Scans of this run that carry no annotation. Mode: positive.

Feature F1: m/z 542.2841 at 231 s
87.0434: 1
89.0607: 9
111.0446: 2
133.0874: 10
173.0792: 2
177.1130: 3
180.1009: 2
217.1089: 4
239.1525: 2
243.1189: 2
261.1344: 1
305.1567: 2
331.1781: 1
349.1815: 3
393.2165: 3
437.2344: 2
438.2356: 1
477.2260: 2
481.2671: 2
521.2509: 2
534.2880: 2
542.2782: 100

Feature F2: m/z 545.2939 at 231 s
89.0608: 3
113.0609: 1
133.0869: 3
177.1147: 1
217.1049: 1
393.2101: 1
481.2596: 1
542.2775: 11
542.7766: 7
543.2825: 4
543.7817: 1
545.2862: 100

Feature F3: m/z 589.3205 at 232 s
89.0619: 7
133.0875: 8
231.1022: 4
261.1292: 7
293.1858: 4
305.1526: 4
349.1841: 4
586.2527: 6
586.3026: 100
586.8040: 69
587.3058: 30
587.8091: 8

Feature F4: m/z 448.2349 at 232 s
69.0339: 1
89.0606: 2
111.0438: 1
133.0857: 1
158.0822: 1
180.1019: 2
263.1446: 1
296.1171: 1
303.1264: 1
307.1302: 1
325.1424: 1
326.1234: 1
329.1615: 1
349.1839: 1
371.1621: 1
381.8795: 1
393.2124: 1
435.2136: 1
445.2236: 6
445.7217: 1
446.2191: 1
448.2284: 100

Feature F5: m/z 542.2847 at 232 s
87.0452: 6
89.0606: 14
95.0497: 4
111.0441: 3
131.0742: 3
133.0864: 25
144.0809: 2
155.0719: 3
177.1114: 9
217.1050: 3
243.1212: 4
261.1325: 5
283.1758: 4
287.1502: 3
305.1589: 3
331.1788: 2
349.1815: 2
393.2115: 5
437.2398: 8
481.2617: 4
503.2425: 2
542.2770: 100

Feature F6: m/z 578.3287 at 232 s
89.0611: 19
133.0871: 50
155.0720: 6
177.1135: 11
180.1038: 8
217.1074: 14
261.1297: 29
305.1590: 17
349.1826: 17
375.1986: 7
393.2148: 18
394.2165: 12
437.2355: 18
481.2603: 13
531.2516: 7
545.2872: 100
545.7854: 76
546.2914: 24
553.2688: 67
553.7659: 24
554.2781: 7
575.7844: 9

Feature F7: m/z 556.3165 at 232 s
89.0613: 78
133.0867: 100
137.0586: 13
155.0701: 12
173.0793: 20
177.1125: 33
199.0979: 18
217.1069: 48
243.1183: 19
261.1309: 44
287.1489: 18
305.1572: 42
349.1861: 39
393.2116: 34
394.2103: 15
437.2368: 23
477.2359: 10
481.2635: 19
523.2735: 31
523.7678: 27
531.2516: 13
553.2874: 11

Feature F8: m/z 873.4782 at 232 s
180.1034: 2
592.8435: 2
622.0319: 2
698.8050: 2
714.1328: 2
731.2791: 3
871.3683: 3
873.4664: 100

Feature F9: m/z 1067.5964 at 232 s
226.9550: 88
422.1694: 73
589.3091: 100
899.9888: 79
939.7122: 81
946.3464: 90

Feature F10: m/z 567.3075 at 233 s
89.0609: 2
133.0859: 2
177.1125: 1
261.1331: 1
349.1844: 1
564.2911: 11
564.7910: 8
565.2924: 3
565.7934: 2
567.2991: 100

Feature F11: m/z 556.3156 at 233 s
87.0452: 21
89.0612: 60
111.0453: 12
133.0869: 100
137.0607: 10
173.0793: 19
177.1132: 38
199.0975: 20
217.1059: 40
243.1236: 11
261.1322: 43
262.1333: 9
287.1489: 10
305.1586: 38
331.1758: 11
349.1862: 34
393.2076: 63
415.1966: 9
437.2375: 39
438.2372: 10
477.2279: 12
481.2622: 21

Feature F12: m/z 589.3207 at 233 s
87.0448: 11
89.0603: 38
111.0450: 9
133.0865: 70
177.1133: 27
180.1024: 12
195.1260: 13
217.1022: 7
239.1494: 9
243.1232: 9
283.1788: 10
287.1517: 13
305.1518: 10
327.1996: 7
331.1740: 12
349.1831: 8
437.2373: 10
578.3281: 8
586.3057: 100
586.8051: 74
587.3039: 45
587.8058: 11

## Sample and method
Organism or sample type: Homo sapiens
Acquired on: maXis
Preparation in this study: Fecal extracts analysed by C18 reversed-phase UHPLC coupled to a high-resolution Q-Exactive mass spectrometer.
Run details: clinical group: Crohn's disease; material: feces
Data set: IBD Severity Part 2 Human Samples
